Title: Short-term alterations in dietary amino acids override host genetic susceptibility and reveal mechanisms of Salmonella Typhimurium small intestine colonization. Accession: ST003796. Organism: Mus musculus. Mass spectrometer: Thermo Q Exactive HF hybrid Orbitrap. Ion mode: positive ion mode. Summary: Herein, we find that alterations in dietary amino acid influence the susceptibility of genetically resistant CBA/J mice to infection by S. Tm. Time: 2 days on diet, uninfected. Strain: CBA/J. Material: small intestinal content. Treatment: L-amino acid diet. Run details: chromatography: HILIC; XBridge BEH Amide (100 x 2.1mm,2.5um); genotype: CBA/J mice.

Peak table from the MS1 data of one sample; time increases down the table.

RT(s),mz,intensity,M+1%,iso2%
576,462.2871,3.9e6,49,-
576,670.7062,9.3e5,121,-
576,530.3045,8.2e5,23,-
576,308.5272,5.8e5,-,-
577,328.1389,5.3e5,-,-
577,438.2346,2.3e6,-,-
577,408.2345,8.4e5,-,-
577,319.1975,6.5e5,14,-
577,599.8652,5.9e5,-,-
578,386.2144,1.3e6,17,-
578,686.3778,6.0e5,-,-
578,685.3749,2.0e6,68,-
578,396.1976,6.9e5,16,-
579,445.2767,1.2e6,22,-
579,303.1774,1.6e6,11,-
579,700.3257,8.7e5,28,-
579,599.3635,8.5e5,-,-
579,498.2558,8.8e5,26,-
579,787.4303,8.5e5,39,-
579,431.2360,6.6e5,16,-
579,502.2982,6.2e5,-,-
580,415.2423,1.6e6,38,-
580,360.2239,2.1e6,19,-
580,436.2589,2.0e6,11,-
580,475.2510,9.5e5,-,-
580,444.1710,8.8e5,20,-
581,417.2454,1.7e6,-,-
581,257.1243,1.6e6,11,-
581,347.2037,1.3e6,19,-
581,361.2079,5.7e5,24,-
581,378.7497,1.3e6,-,-
581,436.7607,7.8e5,-,-
582,574.3323,6.5e5,69,-
582,331.1975,2.6e6,15,-
582,374.2396,1.2e6,19,-
582,711.4022,2.7e6,119,-
582,375.1985,2.0e6,16,-
582,754.4382,5.9e5,-,-
582,378.2478,3.4e6,8,-
582,437.1336,9.9e5,16,-
583,275.1713,3.2e6,12,60
583,346.2084,2.7e6,16,-
583,208.6527,1.3e6,-,-
583,416.2978,1.2e6,22,-
583,534.0544,1.0e6,-,-
583,533.8037,9.4e5,62,-
583,712.4052,8.0e5,-,-
583,650.3353,6.3e5,-,-
584,664.3189,6.9e5,60,-
584,727.6998,5.7e5,-,-
584,596.3276,1.5e6,75,-
584,836.4230,1.3e6,11,-
584,836.1723,1.2e6,56,-
584,517.2729,9.8e5,23,29
584,835.9216,7.2e5,-,-
584,571.3148,1.4e6,63,-
584,661.3514,6.5e5,45,-
584,633.3320,5.2e5,30,-
584,328.1613,5.0e5,14,-
584,444.3040,1.0e6,17,-
584,828.6699,7.2e5,72,-
584,828.9203,6.9e5,-,-
584,423.2084,5.1e5,17,-
585,335.7033,8.0e5,29,-
585,728.0340,5.7e5,70,-
586,532.3090,1.1e6,26,-
586,481.2405,6.0e5,21,-
586,432.2201,7.3e5,20,-
586,314.1709,6.1e5,16,-
586,233.1376,6.3e5,-,-
587,243.1089,3.6e6,-,-
587,416.2251,2.3e6,-,-
587,397.2557,1.1e6,22,-
587,257.1790,9.8e5,29,-
587,358.2083,3.6e6,16,-
587,319.1611,1.3e6,-,-
587,709.0352,5.1e5,-,-
587,708.7014,9.2e5,23,-
588,74.0964,3.2e6,-,-
588,522.8137,1.4e6,54,-
588,762.9779,5.8e5,-,-
588,702.0671,5.3e5,113,-
589,399.1445,2.7e6,-,-
589,763.1783,7.4e5,-,-
589,305.1649,7.3e5,-,-
589,708.3665,6.4e5,-,-
589,513.3509,5.4e5,33,-
589,670.8926,5.3e5,71,-
589,953.4705,5.2e5,109,-
589,456.7428,2.8e6,47,-
589,684.2555,1.1e6,30,-
589,347.2035,1.1e6,-,-
589,447.2561,1.0e6,20,-
589,211.6418,6.7e5,-,-
589,640.0322,5.2e5,-,-
590,337.1593,9.5e5,-,-
590,953.7212,6.7e5,-,-
590,403.2300,6.6e5,19,-
590,319.1975,3.2e6,15,-
590,474.2671,2.2e6,-,-
590,422.2760,1.2e6,24,-
590,639.6980,6.9e5,-,-
590,333.1769,6.3e5,16,-
590,74.0964,2.9e6,-,-
590,244.1838,1.4e6,-,-
590,285.1193,1.3e6,12,-
590,361.1828,1.2e6,16,-
590,480.2893,1.1e6,-,-
591,487.3602,2.7e6,23,-
591,338.1691,2.1e6,-,-
591,402.2347,1.0e6,23,-
591,374.2144,6.6e5,-,-
591,279.1551,5.6e5,-,-
591,445.2517,5.4e5,-,-
591,479.7876,2.4e6,14,-
591,347.1924,2.4e6,-,-
591,668.8831,1.7e6,-,-
592,407.2085,7.9e5,-,-
592,462.2871,6.4e5,-,-
592,74.0964,3.1e6,-,-
592,333.1880,1.8e6,-,-
592,388.2916,1.8e6,21,-
592,194.6497,7.4e5,-,-
592,669.3847,1.1e6,58,-
592,495.2722,1.0e6,-,-
592,446.2579,9.4e5,73,-
592,337.1811,8.8e5,-,-
592,712.3910,8.4e5,142,-
593,303.1774,3.0e6,13,-
593,320.2179,1.6e6,-,-
593,420.2450,8.0e5,19,-
594,472.1661,1.5e6,21,-
594,495.7739,5.8e5,34,-
594,715.6383,1.2e6,63,-
594,715.3877,9.7e5,130,-
595,433.7402,1.6e6,41,-
595,338.1691,2.5e6,-,-
595,434.2608,1.2e6,-,-
595,208.6527,8.8e5,22,-
595,300.1190,8.6e5,-,-
595,953.5139,7.5e5,152,-
595,74.0964,3.1e6,-,-
595,337.1614,1.5e6,-,-
595,254.6531,7.2e5,-,-
595,388.2189,5.8e5,19,-
595,954.1828,8.8e5,13,-
595,954.5168,6.2e5,-,-
596,376.2190,8.6e5,-,-
596,416.2978,7.8e5,26,-
596,338.1690,2.4e6,-,-
596,517.2749,2.3e6,56,-
596,514.6389,7.8e5,-,-
596,293.6996,5.5e5,25,-
596,570.3245,1.6e6,-,-
596,669.7307,6.8e5,104,-
596,337.1595,1.5e6,-,-
596,337.2206,5.9e5,-,-
597,258.1743,3.7e6,24,-
597,515.3413,5.8e5,27,-
597,514.3047,1.0e6,-,-
597,770.9528,6.9e5,76,-
597,664.3840,1.6e6,-,-
597,156.0769,1.4e6,10,-
597,654.2939,9.5e5,-,-
597,405.2092,8.5e5,17,-
597,373.2135,7.2e5,38,-
597,551.9437,5.0e5,73,-
598,374.2144,7.4e5,-,-
598,461.2716,7.1e5,26,-
599,910.4412,3.5e6,101,-
599,607.2967,2.5e6,108,-
599,285.1193,2.3e6,14,-
599,156.0769,1.6e6,-,-
599,243.1088,2.5e6,10,-
600,340.7317,6.5e5,-,-
600,596.3513,5.7e5,31,-
600,270.1196,1.5e6,-,-
600,333.1769,1.1e6,12,-
600,337.1619,1.7e6,-,-
601,74.0964,2.8e6,-,-
601,265.1758,1.0e6,15,-
601,305.1819,2.8e6,13,-
601,397.2615,1.5e6,43,-
601,338.1691,3.3e6,-,-
601,337.1835,1.7e6,-,-
601,405.1979,6.4e5,-,-
601,386.1667,6.2e5,-,-
602,591.3447,1.7e6,-,-
602,475.2622,6.5e5,24,-
602,445.3131,5.5e5,-,-
602,737.3674,7.7e5,-,-
602,267.1563,7.2e5,14,-
602,488.2575,1.5e6,-,-
602,339.1759,3.3e6,16,-
602,244.1713,3.1e6,23,-
602,303.1774,1.8e6,13,-
602,335.6086,5.9e5,-,-
603,779.4188,6.3e5,90,-
603,359.1536,5.5e5,-,-
603,338.1691,3.8e6,-,-
603,349.2079,1.3e6,24,-
603,591.8462,1.1e6,42,-
603,130.0975,8.8e5,-,-
603,559.2954,7.3e5,-,-
603,321.7058,6.5e5,-,-
603,338.7455,5.9e5,-,-
603,673.3360,2.0e6,30,-
603,661.3703,1.6e6,98,-
603,84.2924,8.2e5,-,-
604,487.3351,2.8e6,-,-
604,84.2916,1.7e6,-,-
604,757.3854,9.7e5,79,-
604,779.0845,6.1e5,36,-
604,390.2094,9.1e5,16,-
604,291.1660,7.0e5,-,-
604,194.6497,2.1e6,-,-
605,290.1458,1.1e6,-,-
605,377.2029,1.1e6,19,-
605,74.0964,3.0e6,-,-
605,431.2361,8.7e5,-,-
605,488.3388,6.5e5,-,-
605,745.0956,5.6e5,-,-
605,346.2084,2.2e6,14,-
606,351.1640,9.5e5,-,-
606,613.3448,5.5e5,77,-
607,625.6924,6.0e5,60,-
607,686.3580,5.2e5,29,-
607,222.6558,5.2e5,-,-
607,745.4299,5.3e5,-,-
607,734.4418,5.0e5,110,-
607,362.2032,1.1e6,18,-
607,625.3580,6.3e5,-,-
608,309.1547,9.4e5,-,-
608,391.1934,7.0e5,-,-
608,310.1632,9.6e5,-,-
608,347.1672,8.2e5,20,-
609,309.1739,6.9e5,-,-
609,641.0274,5.4e5,114,-
610,74.0964,3.0e6,-,-
610,262.1397,1.6e6,-,-
610,309.1545,1.1e6,-,-
610,401.0608,6.4e5,-,-
610,230.1682,5.8e5,31,-
610,311.1695,2.0e6,-,-
610,459.3288,1.5e6,-,-
610,430.1555,9.5e5,-,-
611,319.1723,1.5e6,-,-
611,270.1686,1.0e6,23,-
611,447.2560,5.9e5,-,-
611,731.4042,5.4e5,72,-
611,251.1602,3.1e6,-,-
611,291.1298,8.5e5,-,-
611,404.2139,8.2e5,21,-
611,335.0735,6.1e5,-,-
611,291.1550,3.8e6,14,-
611,389.2141,2.8e6,16,-
611,310.1633,1.2e6,-,-
611,77.2899,1.1e6,-,-
611,391.2261,7.1e5,-,-
611,403.2298,6.5e5,-,-
612,363.1984,5.4e5,22,-
612,438.7247,1.1e6,52,-
612,498.2708,6.1e5,-,-
613,336.2134,8.6e5,32,-
613,876.4418,6.7e5,-,-
613,617.3239,1.6e6,29,-
613,309.1763,1.0e6,15,-
613,84.0812,9.4e5,-,-
613,534.2883,8.3e5,28,-
613,77.2906,5.2e5,-,-
613,494.7333,1.5e6,52,-
613,331.1474,1.1e6,19,-
613,497.7689,9.3e5,30,-
613,208.6527,6.3e5,-,-
613,265.6867,1.0e6,-,-
614,273.1444,1.4e6,-,-
614,393.7215,1.3e6,-,-
614,310.1634,1.1e6,-,-
614,416.2979,5.7e5,23,-
614,618.3493,5.3e5,-,-
614,530.3662,1.4e6,24,-
614,595.8263,3.9e6,11,-
615,332.1928,3.6e6,16,-
615,326.1861,6.6e5,48,-
615,346.1833,6.4e5,14,-
615,373.5441,8.8e5,53,-
616,287.1771,1.9e6,-,-
616,383.2401,1.7e6,19,-
616,604.3049,1.1e6,-,-
616,583.2961,6.1e5,56,-
616,411.2463,2.6e6,18,-
616,206.1270,1.2e6,-,-
616,554.8273,5.2e5,-,-
617,279.6773,2.1e6,20,-
617,74.0964,2.9e6,-,-
617,363.1873,1.5e6,-,-
618,741.9048,6.4e5,98,-
618,376.2191,1.9e6,17,-
618,447.2351,1.4e6,23,-
618,402.2824,1.4e6,-,-
618,201.6449,8.6e5,24,-
618,251.1663,5.9e5,22,-
618,319.1612,2.0e6,15,-
618,390.1983,1.2e6,15,-
618,433.2407,8.0e5,18,-
618,517.3348,5.5e5,26,-
619,291.1663,2.9e6,12,-
619,316.6844,1.1e6,29,-
619,335.1924,2.6e6,17,-
619,475.2261,1.2e6,24,-
619,388.2918,9.2e5,23,-
619,473.3447,6.3e5,21,-
619,392.5511,5.4e5,65,-
619,194.6497,5.1e5,26,-
620,153.0329,3.6e6,-,-
621,155.0302,3.2e6,-,-
621,377.1405,6.1e5,19,15
622,338.9700,7.8e5,15,-
622,192.0619,7.3e5,8,-
622,351.2062,3.3e6,31,-
622,225.9866,1.7e6,6,12
622,318.1772,9.6e5,-,-
622,852.4610,8.1e5,-,-
623,241.9996,3.5e6,25,29
623,224.9898,1.5e6,-,-
623,423.9547,7.0e5,-,-
623,182.9625,6.9e5,-,-
623,153.0394,5.3e5,-,-
623,337.9693,2.2e6,-,-
623,146.0299,6.3e5,-,-
623,82.5376,3.0e6,-,-
623,568.3089,1.9e6,14,-
623,339.9668,9.6e5,26,-
623,355.9799,7.9e5,-,-
623,109.0247,6.6e5,-,-
623,111.0094,3.9e6,-,-
623,114.0036,3.5e6,-,-
623,74.0964,2.7e6,-,-
623,94.0454,1.8e6,-,-
623,82.0143,1.5e6,-,-
623,73.5318,1.3e6,-,-
623,132.0142,6.2e5,14,-
623,309.9744,5.9e5,35,44
623,83.5363,5.3e5,-,-
623,116.0011,5.2e5,-,-
624,123.0403,2.9e6,6,15
624,349.1830,9.9e5,14,-
624,283.0261,7.1e5,23,-
624,378.9959,5.7e5,-,-
624,568.6432,1.7e6,52,-
624,851.9594,8.4e5,56,-
624,170.0467,5.6e5,-,-
624,114.0036,3.1e6,-,-
624,526.7723,5.2e5,45,-
625,315.6877,1.1e6,24,-
625,291.6771,1.6e6,26,-
626,187.6418,8.2e5,21,-
627,374.2761,9.8e5,24,-
627,417.7286,6.2e5,37,-
628,130.0169,9.8e5,-,-
628,445.1153,7.3e5,37,-
628,161.9706,5.1e5,-,-
628,316.9774,1.3e6,-,-
629,204.9950,6.3e5,-,-
629,73.5318,1.0e6,-,-
629,221.0078,7.1e5,-,-
630,203.9980,6.1e5,-,-
630,244.0237,5.9e5,-,-
630,539.7856,1.6e6,50,-
630,460.7468,6.1e5,41,-
630,514.8142,6.0e5,58,-
630,204.9951,5.3e5,-,-
630,429.1024,5.8e5,-,-
630,82.5376,2.1e6,-,-
631,331.1349,3.8e6,11,-
631,252.1631,2.6e6,23,-
631,114.0036,2.1e6,-,-
632,298.0526,1.3e6,9,-
632,321.1768,7.6e5,14,-
632,616.3181,1.7e6,67,-
633,82.5376,9.6e5,-,-
633,797.8945,5.8e5,41,-
633,450.2508,6.1e5,18,-
633,503.3189,5.9e5,-,-
634,798.3959,5.4e5,-,-
635,348.1878,9.0e5,17,-
635,309.1739,7.3e5,11,-
635,74.0964,2.9e6,-,-
636,251.6711,5.7e5,26,-
636,173.1343,6.4e5,18,-
637,291.1551,2.4e6,12,-
637,310.1634,1.1e6,-,-
637,627.8436,8.8e5,67,-
637,318.1771,6.1e5,-,-
637,502.3349,5.8e5,24,-
637,436.7455,9.5e5,36,-
637,237.1509,6.4e5,-,-
637,273.1445,1.7e6,14,-
637,310.1635,1.2e6,-,-
637,77.2899,1.0e6,-,-
